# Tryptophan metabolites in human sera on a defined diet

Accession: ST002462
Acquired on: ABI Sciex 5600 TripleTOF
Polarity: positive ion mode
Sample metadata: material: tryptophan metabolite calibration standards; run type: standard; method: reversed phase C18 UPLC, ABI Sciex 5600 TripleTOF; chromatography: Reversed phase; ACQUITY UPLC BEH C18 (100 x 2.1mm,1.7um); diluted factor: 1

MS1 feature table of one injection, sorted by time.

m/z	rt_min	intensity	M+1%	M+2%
247.922	5.22	6.5e1	-	-
230.129	5.25	8.2e1	-	-
211.166	5.25	7.2e1	-	-
147.966	5.25	6.7e1	-	-
275.926	5.29	1.2e2	-	-
154.102	5.29	8.2e1	-	-
270.312	5.37	1.3e2	-	-
140.976	5.37	9.8e1	-	-
241.915	5.37	9.7e1	-	-
112.086	5.37	7.2e1	-	-
207.163	5.37	6.2e1	-	-
194.141	5.41	1.1e2	-	-
305.197	5.41	6.1e1	-	-
56.015	5.41	5.6e1	-	-
275.923	5.48	2.1e2	-	-
234.120	5.48	2.1e2	-	-
300.183	5.48	2.0e2	-	-
160.978	5.48	1.9e2	-	-
171.098	5.48	1.9e2	-	-
218.890	5.48	1.9e2	-	-
182.983	5.48	1.8e2	-	-
253.208	5.48	1.8e2	-	-
279.192	5.48	1.8e2	-	-
218.953	5.48	1.6e2	-	-
143.096	5.48	1.6e2	-	-
185.113	5.48	1.5e2	-	-
170.103	5.48	1.5e2	-	-
327.123	5.48	1.4e2	-	-
172.116	5.48	1.4e2	-	-
241.183	5.48	1.4e2	-	-
123.092	5.48	1.4e2	-	-
261.159	5.48	1.3e2	-	-
413.317	5.48	1.3e2	-	-
163.092	5.48	1.2e2	-	-
185.005	5.48	1.1e2	-	-
152.086	5.48	1.1e2	-	-
197.984	5.48	8.4e1	-	-
102.065	5.48	8.4e1	-	-
187.978	5.48	7.9e1	-	-
105.945	5.48	7.0e1	-	-
133.041	5.48	6.4e1	-	-
225.284	5.52	1.8e2	-	-
209.142	5.52	1.3e2	-	-
128.081	5.52	1.1e2	-	-
224.094	5.52	7.9e1	-	-
100.120	5.52	6.0e1	-	-
75.050	5.52	4.2e1	-	-
154.982	5.56	2.4e2	-	-
221.141	5.56	2.2e2	-	-
133.943	5.56	1.9e2	-	-
115.950	5.56	1.8e2	-	-
219.923	5.56	1.6e2	-	-
188.112	5.56	1.6e2	-	-
96.052	5.56	1.6e2	-	-
151.126	5.56	1.5e2	-	-
242.922	5.56	1.2e2	-	-
192.160	5.56	1.1e2	-	-
108.971	5.56	9.4e1	-	-
98.068	5.56	8.4e1	-	-
82.020	5.56	7.9e1	-	-
172.881	5.56	5.9e1	-	-
170.136	5.60	1.6e2	-	-
138.994	5.60	1.4e2	-	-
56.053	5.60	1.3e2	-	-
147.966	5.60	6.6e1	-	-
105.964	5.60	5.4e1	-	-
87.051	5.60	5.3e1	-	-
99.090	5.60	4.2e1	-	-
77.946	5.60	3.7e1	-	-
223.934	5.64	1.8e2	-	-
165.110	5.64	1.1e2	-	-
74.943	5.64	1.0e2	-	-
181.117	5.64	6.8e1	-	-
138.002	5.71	2.2e2	-	-
145.969	5.71	2.1e2	-	-
185.948	5.71	1.9e2	-	-
177.183	5.71	1.7e2	-	-
186.006	5.71	1.6e2	-	-
165.079	5.71	1.4e2	-	-
160.982	5.71	1.4e2	-	-
230.920	5.71	1.3e2	-	-
114.066	5.71	9.8e1	-	-
179.004	5.71	7.1e1	-	-
105.079	5.71	5.4e1	-	-
122.092	5.71	4.3e1	-	-
85.001	5.75	1.1e2	-	-
53.847	5.75	9.2e1	-	-
129.963	5.75	7.6e1	-	-
223.091	5.75	5.9e1	-	-
57.938	5.75	5.9e1	-	-
187.079	5.79	2.3e2	-	-
133.942	5.79	2.2e2	-	-
196.933	5.79	2.1e2	-	-
109.111	5.79	2.1e2	-	-
383.339	5.79	1.9e2	-	-
413.320	5.79	1.9e2	-	-
141.082	5.79	1.9e2	-	-
155.099	5.79	1.8e2	-	-
212.906	5.79	1.8e2	-	-
135.939	5.79	1.7e2	-	-
209.965	5.79	1.7e2	-	-
195.143	5.79	1.7e2	-	-
91.512	5.79	1.7e2	-	-
215.996	5.79	1.6e2	-	-
167.096	5.79	1.5e2	-	-
161.114	5.79	1.5e2	-	-
177.109	5.79	1.4e2	-	-
191.127	5.79	1.4e2	-	-
172.996	5.79	1.4e2	-	-
193.107	5.79	1.4e2	-	-
139.089	5.79	1.3e2	-	-
136.125	5.79	1.3e2	-	-
183.125	5.79	1.2e2	-	-
99.052	5.79	1.2e2	-	-
197.937	5.79	1.1e2	-	-
201.911	5.79	1.0e2	-	-
123.128	5.79	1.0e2	-	-
111.126	5.79	1.0e2	-	-
131.131	5.79	9.9e1	-	-
81.076	5.79	9.7e1	-	-
156.117	5.79	9.6e1	-	-
199.192	5.79	9.5e1	-	-
290.895	5.79	9.2e1	-	-
86.948	5.79	8.4e1	-	-
163.128	5.79	8.1e1	-	-
192.971	5.79	7.5e1	-	-
95.057	5.79	7.0e1	-	-
151.103	5.79	6.6e1	-	-
68.998	5.83	9.3e1	-	-
72.086	5.83	7.7e1	-	-
188.075	5.83	7.2e1	-	-
165.084	5.83	6.2e1	-	-
98.992	5.87	1.8e2	-	-
141.107	5.87	1.7e2	-	-
111.972	5.87	1.5e2	-	-
150.142	5.87	1.5e2	-	-
135.058	5.87	1.1e2	-	-
93.078	5.87	1.1e2	-	-
121.077	5.87	1.1e2	-	-
112.051	5.87	9.0e1	-	-
107.058	5.87	8.8e1	-	-
118.975	5.87	7.9e1	-	-
109.086	5.87	5.7e1	-	-
341.137	5.91	2.2e2	-	-
393.351	5.91	1.2e2	-	-
155.986	5.91	9.1e1	-	-
169.142	5.91	7.0e1	-	-
100.120	5.91	6.1e1	-	-
258.128	5.91	4.1e1	-	-
205.108	5.94	2.1e2	-	-
283.213	6.02	7.9e1	-	-
188.112	6.02	6.5e1	-	-
223.931	6.06	1.1e2	-	-
206.049	6.06	1.1e2	-	-
253.213	6.06	9.2e1	-	-
253.983	6.06	8.1e1	-	-
351.351	6.06	7.2e1	-	-
132.016	6.06	6.7e1	-	-
185.006	6.06	6.7e1	-	-
186.005	6.06	6.6e1	-	-
168.085	6.06	4.5e1	-	-
275.921	6.10	1.8e2	-	-
140.083	6.10	1.8e2	-	-
383.347	6.10	1.5e2	-	-
181.952	6.10	1.5e2	-	-
336.170	6.10	1.1e2	-	-
245.884	6.10	9.6e1	-	-
171.167	6.10	7.8e1	-	-
177.073	6.10	6.9e1	-	-
143.005	6.10	5.6e1	-	-
172.010	6.14	1.7e2	-	-
245.913	6.14	1.5e2	-	-
235.196	6.14	1.3e2	-	-
247.922	6.14	1.0e2	-	-
237.967	6.14	9.9e1	-	-
221.141	6.14	9.2e1	-	-
221.179	6.14	9.2e1	-	-
186.133	6.14	6.2e1	-	-
157.140	6.14	4.4e1	-	-
371.151	6.17	2.1e2	-	-
223.935	6.17	2.0e2	-	-
214.921	6.17	1.9e2	-	-
163.957	6.17	1.7e2	-	-
102.963	6.17	1.7e2	-	-
229.243	6.17	1.6e2	-	-
193.938	6.17	1.6e2	-	-
225.937	6.17	1.6e2	-	-
241.912	6.17	1.5e2	-	-
359.342	6.17	1.3e2	-	-
154.106	6.17	1.2e2	-	-
129.110	6.17	1.1e2	-	-
173.980	6.17	1.0e2	-	-
101.069	6.17	9.4e1	-	-
207.970	6.17	9.4e1	-	-
174.132	6.17	8.2e1	-	-
167.126	6.17	8.0e1	-	-
133.114	6.17	6.8e1	-	-
105.944	6.17	6.1e1	-	-
142.100	6.17	6.1e1	-	-
72.085	6.21	6.5e1	-	-
158.481	6.21	5.1e1	-	-
217.183	6.25	1.5e2	-	-
170.098	6.25	1.3e2	-	-
144.117	6.25	1.3e2	-	-
116.081	6.25	9.6e1	-	-
166.103	6.25	9.0e1	-	-
105.964	6.25	5.7e1	-	-
123.129	6.25	5.2e1	-	-
178.143	6.29	8.3e1	-	-
153.106	6.33	1.4e2	-	-
184.117	6.37	6.5e1	-	-
56.015	6.37	6.4e1	-	-
127.088	6.37	5.6e1	-	-
75.050	6.37	5.5e1	-	-
123.976	6.40	5.7e1	-	-
53.943	6.40	4.0e1	-	-
147.079	6.44	1.7e2	-	-
219.130	6.44	1.2e2	-	-
134.080	6.44	1.2e2	-	-
219.049	6.44	7.9e1	-	-
135.093	6.52	7.1e1	-	-
57.938	6.52	5.6e1	-	-
244.033	6.52	4.4e1	-	-
111.091	6.56	8.9e1	-	-
110.069	6.60	1.7e2	-	-
56.053	6.60	1.7e2	-	-
70.997	6.60	1.6e2	-	-
209.140	6.60	1.1e2	-	-
134.085	6.60	9.9e1	-	-
104.079	6.60	9.7e1	-	-
169.107	6.60	8.7e1	-	-
251.156	6.60	8.5e1	-	-
142.100	6.60	8.2e1	-	-
111.054	6.60	8.2e1	-	-
109.074	6.60	7.6e1	-	-
132.115	6.60	5.5e1	-	-
118.973	6.60	5.2e1	-	-
171.016	6.63	2.3e2	-	-
167.935	6.63	2.2e2	-	-
217.006	6.63	2.2e2	-	-
218.954	6.63	2.1e2	-	-
275.921	6.63	2.1e2	-	-
203.076	6.63	2.1e2	-	-
185.113	6.63	2.0e2	-	-
371.363	6.63	1.9e2	-	-
358.247	6.63	1.8e2	-	-
132.976	6.63	1.8e2	-	-
207.971	6.63	1.7e2	-	-
221.181	6.63	1.7e2	-	-
127.972	6.63	1.6e2	-	-
100.940	6.63	1.6e2	-	-
195.969	6.63	1.6e2	-	-
153.071	6.63	1.5e2	-	-
151.091	6.63	1.5e2	-	-
137.076	6.63	1.3e2	-	-
113.070	6.63	1.2e2	-	-
104.965	6.63	1.2e2	-	-
155.099	6.63	1.2e2	-	-
152.087	6.63	1.2e2	-	-
225.938	6.63	1.2e2	-	-
172.119	6.63	1.2e2	-	-
195.142	6.63	1.1e2	-	-
384.353	6.63	1.1e2	-	-
102.022	6.63	1.0e2	-	-
131.999	6.63	1.0e2	-	-
209.967	6.63	9.1e1	-	-
123.128	6.63	9.0e1	-	-
230.129	6.63	8.9e1	-	-
143.949	6.63	8.7e1	-	-
131.942	6.63	8.3e1	-	-
150.093	6.63	7.7e1	-	-
168.124	6.63	7.0e1	-	-
81.058	6.63	6.2e1	-	-
115.062	6.63	5.8e1	-	-
133.040	6.63	5.7e1	-	-
143.049	6.67	1.0e2	-	-
197.937	6.67	1.0e2	-	-
139.977	6.67	9.6e1	-	-
305.196	6.67	9.6e1	-	-
119.098	6.67	6.9e1	-	-
207.198	6.67	5.3e1	-	-
303.921	6.71	2.0e2	-	-
223.195	6.71	1.4e2	-	-
148.950	6.71	1.0e2	-	-
225.140	6.71	9.1e1	-	-
156.118	6.71	8.9e1	-	-
224.095	6.71	8.9e1	-	-
209.114	6.71	7.7e1	-	-
235.233	6.71	6.7e1	-	-
145.067	6.75	1.3e2	-	-
192.969	6.75	8.4e1	-	-
247.922	6.79	1.0e2	-	-
186.005	6.79	8.1e1	-	-
135.007	6.79	3.5e1	-	-
271.185	6.83	2.3e2	-	-
193.143	6.83	1.9e2	-	-
275.925	6.83	1.8e2	-	-
303.922	6.83	1.6e2	-	-
218.891	6.83	1.5e2	-	-
383.344	6.83	1.5e2	-	-
235.125	6.83	1.4e2	-	-
183.124	6.83	1.3e2	-	-
223.122	6.83	1.3e2	-	-
246.892	6.83	1.2e2	-	-
163.092	6.83	1.1e2	-	-
158.171	6.83	1.1e2	-	-
217.182	6.83	1.1e2	-	-
215.110	6.83	1.1e2	-	-
171.167	6.83	1.1e2	-	-
181.118	6.83	9.0e1	-	-
260.970	6.83	9.0e1	-	-
221.177	6.83	8.5e1	-	-
215.997	6.83	8.5e1	-	-
279.194	6.83	8.3e1	-	-
148.991	6.83	7.4e1	-	-
156.081	6.83	7.4e1	-	-
215.914	6.83	6.8e1	-	-
178.141	6.83	6.6e1	-	-
257.278	6.83	6.3e1	-	-
138.143	6.83	6.0e1	-	-
141.105	6.94	7.9e1	-	-
114.065	6.94	7.1e1	-	-
127.125	6.94	5.5e1	-	-
140.083	6.98	2.1e2	-	-
141.082	6.98	1.8e2	-	-
140.976	6.98	1.0e2	-	-
155.986	6.98	8.7e1	-	-
144.974	6.98	7.9e1	-	-
70.996	7.02	1.8e2	-	-
85.948	7.02	1.5e2	-	-
128.082	7.02	1.0e2	-	-
85.001	7.02	9.5e1	-	-
68.998	7.02	9.2e1	-	-
79.005	7.02	7.9e1	-	-
143.095	7.02	7.6e1	-	-
235.018	7.02	7.4e1	-	-
276.940	7.02	6.7e1	-	-
56.015	7.02	5.9e1	-	-
139.089	7.02	5.4e1	-	-
57.938	7.02	5.4e1	-	-
81.023	7.02	4.9e1	-	-
109.037	7.02	4.3e1	-	-
465.508	7.06	2.4e2	-	-
108.090	7.06	2.2e2	-	-
91.061	7.06	2.1e2	-	-
243.912	7.06	2.1e2	-	-
116.984	7.06	2.1e2	-	-
194.139	7.06	2.0e2	-	-
169.105	7.06	2.0e2	-	-
121.113	7.06	2.0e2	-	-
144.081	7.06	2.0e2	-	-
131.964	7.06	1.9e2	-	-
118.950	7.06	1.7e2	-	-
102.100	7.06	1.7e2	-	-
121.040	7.06	1.7e2	-	-
108.970	7.06	1.6e2	-	-
84.953	7.06	1.6e2	-	-
217.029	7.06	1.5e2	-	-
146.948	7.06	1.5e2	-	-
167.125	7.06	1.4e2	-	-
367.347	7.06	1.4e2	-	-
177.075	7.06	1.4e2	-	-
267.157	7.06	1.4e2	-	-
185.006	7.06	1.3e2	-	-
160.977	7.06	1.3e2	-	-
155.019	7.06	1.3e2	-	-
187.981	7.06	1.3e2	-	-
165.081	7.06	1.3e2	-	-
219.923	7.06	1.2e2	-	-
166.104	7.06	1.2e2	-	-
96.670	7.06	1.2e2	-	-
201.032	7.06	9.6e1	-	-
98.069	7.06	9.3e1	-	-
137.107	7.06	9.2e1	-	-
115.098	7.06	9.0e1	-	-
111.980	7.06	8.8e1	-	-
245.922	7.06	7.9e1	-	-
86.103	7.06	7.8e1	-	-
95.057	7.06	7.6e1	-	-
105.080	7.06	6.4e1	-	-
105.044	7.06	6.4e1	-	-
149.060	7.09	2.2e2	-	-
127.052	7.09	1.4e2	-	-
116.937	7.09	1.3e2	-	-
186.244	7.09	1.3e2	-	-
207.123	7.09	1.2e2	-	-
74.065	7.09	6.5e1	-	-
93.078	7.09	5.9e1	-	-
101.031	7.09	3.8e1	-	-
225.987	7.13	2.1e2	-	-
225.935	7.13	2.0e2	-	-
195.141	7.13	1.9e2	-	-
196.908	7.13	1.9e2	-	-
172.996	7.13	1.9e2	-	-
154.105	7.13	1.8e2	-	-
137.074	7.13	1.7e2	-	-
279.191	7.13	1.7e2	-	-
193.106	7.13	1.6e2	-	-
371.150	7.13	1.6e2	-	-
104.080	7.13	1.6e2	-	-
